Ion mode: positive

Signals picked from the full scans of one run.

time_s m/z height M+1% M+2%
1035 564.546 1.6e2 - -
1035 565.541 1.1e2 - -
1035 637.629 1.2e2 - -
1035 651.651 9.8e1 - -
1035 589.539 9.6e1 - -
1036 226.955 2.3e2 - -
1036 620.607 2.0e2 - -
1036 664.661 1.5e2 - -
1036 672.630 1.3e2 - -
1036 588.546 1.2e2 - -
1036 702.681 1.0e2 52 -
1036 608.604 2.1e2 55 -
1036 638.642 1.4e2 - -
1036 644.601 1.3e2 - -
1036 554.553 1.3e2 - -
1036 635.617 1.2e2 - -
1036 422.337 9.8e1 - -
1037 618.595 1.7e2 - -
1037 552.543 1.5e2 - -
1037 676.669 1.3e2 - -
1037 574.530 1.2e2 - -
1037 510.492 9.9e1 - -
1037 591.552 1.2e2 - -
1038 650.645 1.5e2 - -
1038 674.641 1.4e2 - -
1038 548.515 1.2e2 - -
1038 421.332 2.7e2 - -
1038 650.654 1.6e2 - -
1038 596.599 1.5e2 - -
1038 621.597 1.3e2 - -
1038 645.592 1.1e2 - -
1038 603.557 1.1e2 - -
1039 606.584 2.0e2 - -
1039 619.583 1.2e2 - -
1039 617.572 1.0e2 - -
1039 534.499 1.0e2 - -
1039 636.634 1.9e2 - -
1039 646.622 1.8e2 - -
1039 674.653 1.4e2 - -
1039 688.667 1.3e2 - -
1040 622.615 2.1e2 - -
1040 658.607 1.2e2 - -
1040 662.650 1.5e2 - -
1040 591.556 1.1e2 - -
1041 661.631 1.1e2 - -
1041 606.593 2.1e2 - -
1041 660.630 1.6e2 - -
1041 579.554 1.3e2 - -
1041 656.604 1.1e2 - -
1042 632.603 1.8e2 - -
1042 618.588 1.7e2 - -
1042 610.613 1.7e2 - -
1042 652.654 1.6e2 - -
1042 666.666 1.1e2 - -
1043 568.569 1.4e2 - -
1043 595.590 1.1e2 - -
1043 690.667 1.1e2 - -
1043 526.527 1.0e2 - -
1043 619.586 1.4e2 - -
1043 554.562 1.4e2 - -
1044 550.531 1.5e2 - -
1044 644.606 1.4e2 - -
1044 362.929 1.0e2 - -
1045 624.618 1.6e2 - -
1045 593.572 1.4e2 - -
1045 630.595 1.3e2 - -
1045 674.644 1.3e2 - -
1045 633.597 1.2e2 - -
1045 617.570 1.0e2 - -
1045 577.538 1.0e2 - -
1045 622.623 2.1e2 - -
1045 620.606 2.1e2 - -
1045 647.622 1.3e2 - -
1046 582.590 1.6e2 - -
1046 678.667 1.3e2 - -
1046 574.527 1.1e2 - -
1046 536.516 1.2e2 - -
1046 692.694 1.1e2 - -
1047 631.587 1.3e2 - -
1047 686.640 1.2e2 - -
1047 565.533 1.1e2 - -
1047 636.621 1.8e2 - -
1047 629.569 1.0e2 - -
1047 700.660 1.0e2 - -
1048 596.601 1.7e2 - -
1048 564.546 1.6e2 - -
1048 576.545 1.6e2 - -
1048 605.580 1.1e2 - -
1048 265.967 1.1e2 - -
1048 665.652 1.1e2 - -
1049 606.584 1.9e2 - -
1049 676.669 1.6e2 - -
1049 540.545 1.2e2 - -
1049 603.555 1.1e2 - -
1049 662.641 1.4e2 - -
1049 616.574 1.4e2 - -
1049 601.537 1.0e2 - -
1050 624.630 1.6e2 - -
1050 550.533 1.4e2 - -
1050 649.635 1.2e2 - -
1050 663.641 1.1e2 - -
1050 704.684 9.9e1 - -
1050 618.592 1.9e2 - -
1050 604.572 1.7e2 - -
1050 638.640 1.6e2 - -
1050 562.531 1.4e2 - -
1050 678.675 1.3e2 - -
1050 630.584 1.3e2 - -
1050 609.603 1.2e2 - -
1050 690.678 1.2e2 - -
1051 594.590 1.9e2 - -
1051 552.539 1.7e2 - -
1051 660.636 1.6e2 - -
1051 588.547 1.2e2 - -
1051 615.543 1.0e2 - -
1051 554.554 1.3e2 - -
1052 592.577 2.0e2 - -
1052 580.571 1.7e2 - -
1052 607.587 1.3e2 - -
1052 688.668 1.1e2 - -
1052 591.548 1.0e2 - -
1053 606.595 2.0e2 - -
1053 576.540 1.6e2 - -
1053 593.568 1.3e2 - -
1053 692.699 1.0e2 - -
1053 643.575 9.6e1 - -
1053 568.574 1.4e2 - -
1053 602.561 1.3e2 - -
1053 574.531 1.1e2 - -
1053 617.568 1.1e2 - -
1053 589.534 9.7e1 - -
1054 582.587 1.5e2 - -
1054 567.551 1.1e2 - -
1054 658.623 1.2e2 - -
1055 560.512 1.0e2 - -
1055 144.984 1.6e2 - -
1055 607.579 1.2e2 - -
1056 265.964 9.9e1 - -
1058 592.571 1.3e2 - -
1059 838.845 2.3e2 20 -
1059 362.930 2.1e2 - -
1059 906.840 2.0e2 - -
1059 974.822 1.6e2 - -
1059 226.955 4.7e2 - -
1059 566.888 2.4e2 - -
1059 498.903 2.1e2 - -
1059 638.634 1.2e2 - -
1060 430.915 3.6e2 - -
1060 702.864 2.7e2 - -
1060 770.852 2.5e2 - -
1060 634.879 2.2e2 - -
1061 618.592 1.5e2 - -
1061 1081.271 1.2e2 - -
1061 1095.242 2.5e2 81 -
1061 906.826 1.9e2 - -
1061 674.647 1.3e2 - -
1062 589.540 1.0e2 - -
1062 1079.267 3.2e2 - -
1062 607.589 1.2e2 - -
1062 554.556 1.2e2 - -
1063 1093.243 2.4e2 103 -
1063 622.611 1.7e2 - -
1063 580.573 1.6e2 - -
1063 646.619 1.5e2 - -
1063 591.543 1.2e2 - -
1063 648.637 1.6e2 - -
1063 644.605 1.1e2 - -
1064 1096.232 1.8e2 64 -
1064 606.592 1.8e2 - -
1064 662.644 1.5e2 67 -
1064 568.571 1.4e2 - -
1064 678.682 1.2e2 - -
1064 582.589 1.2e2 - -
1064 524.510 9.7e1 - -
1064 1077.269 3.6e2 99 -
1064 1080.270 2.2e2 61 38
1064 592.569 1.7e2 - -
1064 650.648 1.5e2 - -
1064 1086.326 1.4e2 100 -
1064 676.664 1.3e2 - -
1064 607.581 1.2e2 - -
1064 579.546 1.2e2 - -
1064 536.514 1.1e2 - -
1064 617.570 9.9e1 - -
1065 1073.327 1.4e2 - -
1065 602.549 1.2e2 - -
1065 621.606 1.2e2 - -
1065 536.508 1.1e2 - -
1065 548.511 1.0e2 - -
1065 1072.308 1.4e2 - -
1065 562.526 1.2e2 - -
1065 635.613 1.2e2 - -
1065 690.682 1.1e2 - -
1065 609.616 1.0e2 - -
1065 565.540 9.7e1 - -
1066 636.631 1.7e2 - -
1066 580.580 1.6e2 - -
1066 566.558 1.6e2 - -
1066 610.618 1.5e2 - -
1066 590.557 1.4e2 - -
